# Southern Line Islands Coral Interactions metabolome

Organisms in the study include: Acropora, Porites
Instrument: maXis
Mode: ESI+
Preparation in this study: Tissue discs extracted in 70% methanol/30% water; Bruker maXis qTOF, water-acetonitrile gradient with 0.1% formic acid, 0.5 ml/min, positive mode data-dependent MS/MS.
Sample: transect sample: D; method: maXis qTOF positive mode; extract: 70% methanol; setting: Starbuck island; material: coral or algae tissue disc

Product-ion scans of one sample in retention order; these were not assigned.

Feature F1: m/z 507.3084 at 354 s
<10%: m/z 228.021 337.301 376.854
10-40%: m/z 102.079 107.098 122.121 149.105 154.070 162.042 206.110 207.152 249.147 267.185 288.977 291.188 307.178 336.293 345.210 345.247 346.254 347.066 350.914 352.224 369.969 389.870 395.186 417.204 425.021 429.209 437.244 447.911 461.001 476.237 491.243 505.378
>40%: m/z 507.308

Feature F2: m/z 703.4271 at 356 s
10-40%: m/z 117.095 119.100 165.063 211.170 226.976 248.180 260.100 285.254 327.154 347.129 356.860 359.286 421.246 437.313 438.240 439.221 525.152 527.056 539.031 539.359 549.848 554.890 570.832 594.998 595.047 605.116 609.309 619.363 628.322 643.061 670.400 682.139 685.278 699.529 701.434
>40%: m/z 437.241

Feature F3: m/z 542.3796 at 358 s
<10%: m/z 134.872 147.128 165.063 173.151 257.025 267.237 271.083 285.251 357.214 362.659 363.258 420.373 427.281 429.122 451.537 467.972 524.391 524.445 525.383
10-40%: m/z 93.080 105.117 137.007 164.172 181.047 185.091 201.182 307.234 327.115 400.430 416.399 437.242 441.284 481.287 542.385
>40%: m/z 104.117 184.091

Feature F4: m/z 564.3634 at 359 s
10-40%: m/z 104.116 104.132 146.114 157.119 312.243 313.895 319.172 331.293 333.401 338.886 379.087 381.281 436.822 489.881 508.303 539.979 549.484 561.455 562.078
>40%: m/z 140.151 158.978 236.172 243.160 246.987 328.405 333.078 382.279 387.085 403.155 403.255 437.244 438.237 505.281 513.874 561.361 562.363

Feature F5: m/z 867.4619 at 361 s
<10%: m/z 301.194 359.950 392.918 408.344 410.777 425.888 437.238 447.751 450.328 452.985 453.370 456.959 459.562 533.279 593.043 602.318 666.936 683.492 701.130 743.097 807.240 836.518
10-40%: m/z 318.081 438.258 454.214 455.217 456.228 475.078 561.351 709.641
>40%: m/z 453.211

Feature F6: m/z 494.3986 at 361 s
10-40%: m/z 108.920 109.091 153.036 154.985 175.019 201.098 233.117 237.177 244.008 253.178 261.312 262.114 266.213 292.977 294.205 297.104 314.100 326.050 344.933 354.908 360.075 384.411 389.863 399.288 412.837 429.902 438.254 438.321 438.888 460.241 477.380 491.459 492.426
>40%: m/z 184.094 236.175 494.394

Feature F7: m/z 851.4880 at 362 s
<10%: m/z 321.220 332.152 347.214 361.107 367.291 379.219 387.222 393.242 410.942 433.297 437.367 439.255 440.277 450.865 453.205 479.683 491.252 507.459 584.028 586.431 602.377 641.291 671.137 700.440 702.754 736.870 781.035 783.501 790.363 799.747 816.479
10-40%: m/z 438.243 452.320 596.339 808.083
>40%: m/z 437.238

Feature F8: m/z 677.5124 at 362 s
10-40%: m/z 115.971 120.101 123.133 135.013 163.161 189.146 200.968 254.939 263.259 264.297 266.986 281.281 290.238 291.147 335.297 338.304 353.293 371.042 403.255 404.323 438.249 445.984 453.222 456.214 493.182 500.378 504.902 512.854 562.375 565.878 579.367 648.286 656.445 675.441 675.501
>40%: m/z 437.238

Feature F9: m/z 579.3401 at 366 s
10-40%: m/z 127.048 134.103 181.109 189.026 199.194 201.069 235.163 243.135 245.247 249.027 261.051 269.042 275.030 316.184 323.052 323.188 324.126 327.979 341.077 354.308 355.309 356.747 368.084 379.002 395.309 419.284 429.246 437.255 453.197 454.851 464.937 469.536 475.859 489.471 523.301
>40%: m/z 353.300

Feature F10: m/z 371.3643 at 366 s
10-40%: m/z 66.881 97.091 114.116 115.081 119.096 125.008 137.144 146.039 162.148 171.055 173.110 180.010 180.865 183.024 184.092 197.991 201.064 203.039 214.939 224.888 232.892 235.163 258.306 259.017 259.324 280.074 289.059 290.238 290.920 311.094 313.222 331.967 341.213 343.397 368.929
>40%: m/z 268.288

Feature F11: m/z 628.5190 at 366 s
>40%: m/z 104.116 119.098 129.062 135.092 157.119 173.099 217.127 240.116 250.015 252.188 257.108 290.183 316.999 335.221 343.069 359.229 367.226 400.231 408.983 416.220 437.233 455.178 468.829 481.586 524.308 526.918 528.803 537.193 561.347 566.982 571.836 580.167 581.237 604.925 613.364 626.348

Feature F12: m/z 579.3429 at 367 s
10-40%: m/z 97.082 146.991 149.036 183.121 195.155 203.115 214.003 289.170 302.168 325.145 333.300 354.303 378.909 387.677 405.064 423.111 465.228 527.435 533.357 539.507
>40%: m/z 124.058 191.095 231.025 234.099 269.130 310.954 341.072 349.890 353.300 362.218 434.873 440.269 486.969 487.153 488.389 519.348

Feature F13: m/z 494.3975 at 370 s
10-40%: m/z 56.965 92.071 98.991 104.114 134.995 144.114 161.146 184.094 185.127 210.980 214.058 218.158 220.241 222.254 229.777 236.215 237.244 238.182 266.167 269.143 301.173 311.193 339.106 341.217 363.254 381.054 393.357 394.901 405.333 463.342 470.119 476.386
>40%: m/z 236.173 237.178 478.396 494.400

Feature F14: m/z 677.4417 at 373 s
<10%: m/z 117.095 118.872 119.100 207.146 255.123 263.262 265.200 280.907 306.202 314.301 316.110 319.260 323.249 333.198 337.307 353.293 395.277 418.893 437.241 446.295 468.967 512.832 515.358 517.363 526.631 526.854 531.993 554.787 566.774 585.439 590.327 595.285 599.142 675.476 675.698
>40%: m/z 677.442

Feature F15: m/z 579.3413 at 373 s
10-40%: m/z 147.128 149.035 206.185 223.123 239.262 259.135 263.127 287.032 300.231 301.166 309.205 310.133 315.223 338.315 343.058 351.030 354.309 372.916 382.085 392.898 393.194 395.052 395.308 420.222 434.865 445.354 477.219 504.388 504.701 517.318 543.212 543.291 577.413
>40%: m/z 231.014 249.034 353.302

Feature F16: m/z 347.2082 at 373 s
10-40%: m/z 185.098
>40%: m/z 109.008 124.997 125.998 131.012 156.050 165.005 175.129 191.059 196.880 197.059 219.037 231.037 232.133 233.046 238.791 238.911 254.091 261.051 266.177 278.939 280.227 282.932 285.059 285.167 285.217 304.182 311.189 312.096 319.175 321.266 324.019 324.958 329.235 331.293 333.332

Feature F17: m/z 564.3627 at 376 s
10-40%: m/z 48.078 131.101 133.093 149.108 164.943 167.090 219.155 239.099 255.206 264.996 277.213 293.137 307.185 311.294 338.091 347.656 351.317 360.933 376.877 383.311 401.212 414.962 438.117 447.229 449.197 453.231 507.302 522.678 527.819 548.448 561.355 562.427
>40%: m/z 104.116 146.993 505.284 506.279

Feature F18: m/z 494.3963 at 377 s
<10%: m/z 104.115 105.124 113.070 121.110 122.852 123.128 125.068 135.000 147.138 183.121 196.135 228.069 237.181 238.169 266.310 289.188 310.200 323.070 328.921 374.278 423.251 430.344 447.347 477.271 478.405 478.438 492.342
10-40%: m/z 144.114 184.092 234.224 257.271 313.300 476.380 479.395
>40%: m/z 236.174 494.399

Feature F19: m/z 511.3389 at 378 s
10-40%: m/z 121.111 141.138 165.056 179.161 184.089 191.092 191.161 235.157 242.974 243.962 246.168 251.180 251.862 259.225 266.170 274.948 283.200 286.119 287.349 301.169 312.134 331.202 341.210 353.118 383.892 398.922 401.319 425.153 460.894 469.812 470.386 471.566 482.254 508.370 509.321
>40%: m/z 511.341

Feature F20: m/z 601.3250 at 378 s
10-40%: m/z 129.107 135.096 135.135 141.029 147.097 149.076 187.115 191.015 197.157 223.157 248.983 249.024 267.233 274.328 275.222 289.008 302.186 323.231 335.222 348.212 352.183 355.106 363.296 375.281 377.298 395.194 409.869 442.339 512.084 534.843 535.009 543.277 564.473 597.531 599.321
>40%: m/z 601.334

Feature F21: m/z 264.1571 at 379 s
<10%: m/z 207.169
10-40%: m/z 128.047 140.161 144.992 149.026 149.149 156.058 159.011 162.004 167.018 169.038 180.970 181.058 182.964 187.118 197.177 199.124 202.951 203.186 205.037 208.124 213.936 215.029 216.963 219.034 227.051 233.129 237.133 242.952 244.961 246.249 248.855 262.278
>40%: m/z 98.994 154.963 264.158

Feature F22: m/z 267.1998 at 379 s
<10%: m/z 99.078 167.152
10-40%: m/z 93.925 99.031 122.009 122.914 123.051 127.019 130.088 134.985 147.083 148.110 163.123 170.085 175.000 186.047 196.135 201.100 207.089 216.960 218.914 234.971 242.053 244.086 258.143
>40%: m/z 98.995 99.015

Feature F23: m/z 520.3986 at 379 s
10-40%: m/z 69.086 100.058 104.116 119.096 139.135 140.165 161.113 176.132 181.045 186.093 190.141 193.114 236.176 258.133 276.269 282.056 295.240 296.120 321.198 337.314 346.213 359.191 379.184 384.985 401.172 408.014 413.314 415.329 422.911 424.866 431.329 447.086 449.235 460.207 505.377
>40%: m/z 184.090

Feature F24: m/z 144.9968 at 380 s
10-40%: m/z 103.963 104.968 121.975 134.020
>40%: m/z 97.968 104.021 121.989 123.982 124.986 131.836 131.975

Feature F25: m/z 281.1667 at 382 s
10-40%: m/z 98.981 105.082 107.096 118.929 120.104 125.017 131.098 133.116 135.935 136.942 137.112 147.029 159.136 161.053 162.960 163.123 169.020 170.007 177.097 183.083 183.981 185.133 200.148 202.951 214.933 219.194 224.154 226.078 266.317 278.846
>40%: m/z 111.092 133.076 149.039 169.064 189.977 255.912

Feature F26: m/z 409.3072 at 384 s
10-40%: m/z 113.068 138.113 151.134 165.107 177.126 207.020 207.180 227.063 232.133 235.185 237.136 271.221 274.971 288.220 289.235 292.929 295.155 301.211 302.099 311.063 316.195 319.211 319.246 323.263 332.221 342.899 347.715 353.233 361.935 370.934 388.936 389.285 391.255 407.222 407.365
>40%: m/z 409.307

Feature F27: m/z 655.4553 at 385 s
10-40%: m/z 98.116 109.112 135.064 163.073 181.109 207.232 241.175 257.273 262.088 293.096 311.182 315.314 332.319 345.229 346.021 363.281 388.327 390.842 391.311 425.214 455.314 497.310 506.115 521.436 545.353 561.243 564.265 593.354 595.314 614.385 615.501 624.780
>40%: m/z 239.261 313.305 314.307 331.320

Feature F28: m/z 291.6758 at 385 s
>40%: m/z 104.116 105.013 107.096 111.073 113.007 125.010 125.109 141.053 160.150 168.069 179.121 181.045 184.067 184.097 185.100 187.164 195.100 202.090 207.074 209.067 210.982 233.112 233.929 235.148 243.204 246.987 248.961 249.205 252.956 289.187 289.306

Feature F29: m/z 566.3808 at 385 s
10-40%: m/z 104.116 107.094 121.074 146.997 169.025 179.119 205.114 255.176 265.281 279.065 287.160 291.973 297.231 297.955 330.160 350.228 362.250 362.318 393.218 406.142 438.783 452.870 461.159 477.212 508.304 517.001 523.306 552.006 566.376
>40%: m/z 184.093 233.111 400.869 507.305 509.307 563.403 564.448

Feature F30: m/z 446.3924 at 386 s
10-40%: m/z 144.112 155.023 163.123 166.933 198.019 199.082 207.120 221.937 236.209 237.177 245.185 265.093 275.189 300.910 323.858 330.869 341.140 341.206 341.305 343.172 345.159 384.302 389.285 394.328 400.279 405.910 407.194 414.963 417.216 427.314 428.327 441.293 444.423 444.829 446.395
>40%: m/z 236.173

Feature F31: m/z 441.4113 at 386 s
10-40%: m/z 121.114 125.117 142.950 158.097 159.093 159.996 193.103 195.122 205.034 208.101 239.130 250.112 250.200 269.251 292.055 294.970 317.698 341.294 356.154 366.181 376.209 385.739 397.242 398.898 408.943 436.186
>40%: m/z 115.100 116.083 133.107 138.149 161.144 219.202 310.993 369.055 391.873 439.242

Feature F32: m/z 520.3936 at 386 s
10-40%: m/z 91.061 95.099 121.111 138.139 139.062 145.057 185.089 185.146 199.054 228.084 233.105 236.176 249.128 256.319 259.193 275.149 277.160 289.052 289.214 295.186 315.802 317.198 337.042 337.311 337.404 341.143 371.372 415.238 455.025 457.380 491.874 502.384 502.398
>40%: m/z 104.115 184.092 431.324

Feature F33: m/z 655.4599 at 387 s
10-40%: m/z 119.100 145.062 158.986 163.077 239.302 240.279 244.967 257.269 271.165 286.341 308.240 314.308 364.298 367.275 377.210 387.202 388.323 389.258 391.334 399.284 404.368 407.234 421.230 424.857 445.383 497.261 504.339 563.282 563.887 574.772 596.325 612.364 624.312
>40%: m/z 239.260 313.307 390.334

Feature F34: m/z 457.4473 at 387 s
10-40%: m/z 98.991 109.114 111.104 112.086 121.109 129.114 131.099 133.114 158.098 159.096 217.162 225.016 226.146 236.167 243.303 265.285 282.308 289.174 293.028 301.138 304.130 317.673 331.235 347.184 353.896 354.207 380.354 381.361 397.250 411.862 424.394 435.953 437.421
>40%: m/z 116.080 398.366 457.445

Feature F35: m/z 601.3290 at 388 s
10-40%: m/z 133.834 133.993 136.067 140.152 145.117 172.043 180.170 197.003 211.173 215.160 234.194 263.253 264.264 275.192 311.049 325.192 332.268 339.964 345.044 348.261 349.391 361.277 378.719 385.305 424.246 424.972 432.274 439.234 453.286 467.146 508.855 515.282 517.938 521.218 532.319
>40%: m/z 601.327

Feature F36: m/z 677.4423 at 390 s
<10%: m/z 111.022 127.053 159.199 197.132 249.200 253.115 279.225 290.143 291.196 293.165 323.106 343.098 347.198 391.342 407.343 413.321 437.238 461.989 500.787 515.269 515.382 516.372 516.738 537.217 557.444 562.356 585.159 594.406 596.339 611.311 612.276 613.340 615.328 673.232 675.481
>40%: m/z 677.441

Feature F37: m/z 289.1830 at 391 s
10-40%: m/z 94.083 98.983 99.996 107.098 109.001 119.090 131.095 132.014 133.075 136.097 140.019 143.069 146.111 149.151 154.990 159.016 160.132 161.002 166.078 180.975 184.984 187.144 191.054 210.988 217.051 217.071 220.912 229.101 241.070 245.173
>40%: m/z 91.066 105.080 131.014 133.100 149.028 171.107

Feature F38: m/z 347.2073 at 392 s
10-40%: m/z 95.117 104.848 113.963 131.868 140.031 144.066 149.110 155.042 156.045 159.036 165.012 173.141 192.040 204.064 220.084 229.141 229.183 235.157 237.087 250.005 282.120 287.295 292.153 293.083 293.260 307.198 308.201 308.380 313.092 321.130 331.297
>40%: m/z 228.079 233.113 266.174 289.178 347.206

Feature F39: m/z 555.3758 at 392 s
<10%: m/z 177.045 178.047 234.120 239.259 308.201 313.302
10-40%: m/z 233.114 290.186 307.196
>40%: m/z 289.183

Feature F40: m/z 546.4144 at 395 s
10-40%: m/z 104.114 125.024 133.103 163.082 164.936 171.013 185.092 199.059 210.018 218.105 222.138 229.029 250.216 254.958 265.134 268.227 271.264 277.202 283.934 289.176 321.166 325.813 339.322 347.266 431.418 432.299 433.218 457.342 485.308
>40%: m/z 161.151 184.092 193.073 236.174 269.241 304.240 333.172
